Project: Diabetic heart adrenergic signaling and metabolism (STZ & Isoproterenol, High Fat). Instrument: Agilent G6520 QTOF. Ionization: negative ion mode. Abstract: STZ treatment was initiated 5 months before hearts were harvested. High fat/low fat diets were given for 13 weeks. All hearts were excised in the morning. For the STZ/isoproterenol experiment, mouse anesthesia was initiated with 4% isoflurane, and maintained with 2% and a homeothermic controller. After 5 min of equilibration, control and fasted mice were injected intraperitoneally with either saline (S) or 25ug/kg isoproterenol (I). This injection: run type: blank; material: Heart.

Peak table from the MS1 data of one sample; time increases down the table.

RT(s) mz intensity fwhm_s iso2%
380 281.250 7.5e2 7 -
381 599.233 8.2e2 75 -
381 465.136 7.0e2 5 -
381 207.011 5.6e2 7 -
382 636.212 6.4e2 55 -
382 701.510 5.6e2 12 -
383 860.690 1.3e3 174 -
383 442.136 1.2e3 82 -
383 249.036 7.0e2 4 -
383 1015.991 6.0e2 27 -
384 862.668 9.1e2 36 -
386 367.241 7.3e2 10 -
386 332.267 6.7e2 18 -
390 715.582 8.1e2 118 -
390 325.027 8.1e2 13 -
390 280.985 6.9e2 43 -
390 249.031 6.8e2 10 -
390 213.150 6.8e2 9 -
390 345.088 5.8e2 19 -
391 289.061 1.3e3 32 -
391 392.297 9.4e2 10 -
391 221.082 6.5e2 14 -
391 380.976 6.5e2 70 -
392 330.980 7.5e2 23 -
394 273.136 5.3e2 13 -
395 265.146 5.4e2 24 -
396 198.954 7.7e2 29 -
396 701.520 6.1e2 9 -
396 257.923 5.4e2 18 -
397 274.055 5.9e2 18 -
397 265.027 5.8e2 29 -
398 249.036 7.5e2 8 -
398 847.660 6.9e2 10 -
399 422.228 8.2e2 18 -
400 785.655 5.5e2 48 -
401 213.152 9.0e2 18 -
401 316.884 7.4e2 10 -
402 345.086 5.5e2 7 -
403 197.808 8.2e2 89 -
403 208.934 7.9e2 73 -
403 259.921 6.3e2 28 -
404 325.031 1.0e3 23 -
404 862.669 8.2e2 60 -
405 745.928 6.8e2 44 -
406 1010.006 8.4e2 142 -
406 135.895 6.9e2 24 -
406 519.110 5.6e2 25 -
406 407.162 5.5e2 24 -
408 422.233 9.6e2 5 -
408 177.041 8.1e2 41 -
409 312.909 5.9e2 30 -
409 257.925 5.8e2 30 -
410 691.976 7.6e2 125 -
411 136.934 7.4e2 75 -
412 176.983 6.7e2 31 -
412 160.842 5.5e2 31 -
413 208.937 7.4e2 21 -
413 284.268 5.5e2 18 -
413 256.235 5.4e2 21 -
414 725.517 5.3e2 10 -
415 847.652 8.2e2 142 -
415 367.241 7.1e2 16 -
415 265.150 6.9e2 17 -
415 291.096 6.6e2 16 -
416 846.656 8.1e2 17 -
416 330.972 5.6e2 4 -
418 130.994 6.6e2 32 -
418 198.894 5.9e2 32 -
421 297.045 5.5e2 16 -
421 225.028 5.4e2 7 -
423 227.201 7.1e2 32 -
423 230.985 6.9e2 35 -
423 848.649 6.3e2 91 -
423 330.978 5.6e2 11 -
424 637.210 6.4e2 138 -
425 259.118 1.1e3 23 -
425 465.140 7.6e2 18 -
425 715.583 7.0e2 64 -
425 230.988 6.2e2 15 -
425 138.941 5.8e2 24 -
427 249.039 6.7e2 15 -
428 227.204 7.5e2 8 -
429 846.663 8.1e2 6 -
429 297.043 5.5e2 7 -
430 195.811 7.5e2 73 -
430 174.059 5.7e2 89 -
430 430.975 5.6e2 61 -
431 233.001 1.3e3 64 -
431 233.043 1.1e3 15 -
431 265.148 6.7e2 11 -
433 442.135 1.3e3 24 -
433 284.268 9.8e2 17 -
433 367.243 7.4e2 20 -
434 91.023 5.4e2 50 -
435 282.207 8.5e2 19 -
436 241.059 6.7e2 17 -
436 230.917 5.4e2 27 -
437 392.292 1.1e3 42 -
437 240.061 9.7e2 30 -
437 233.046 9.4e2 7 -
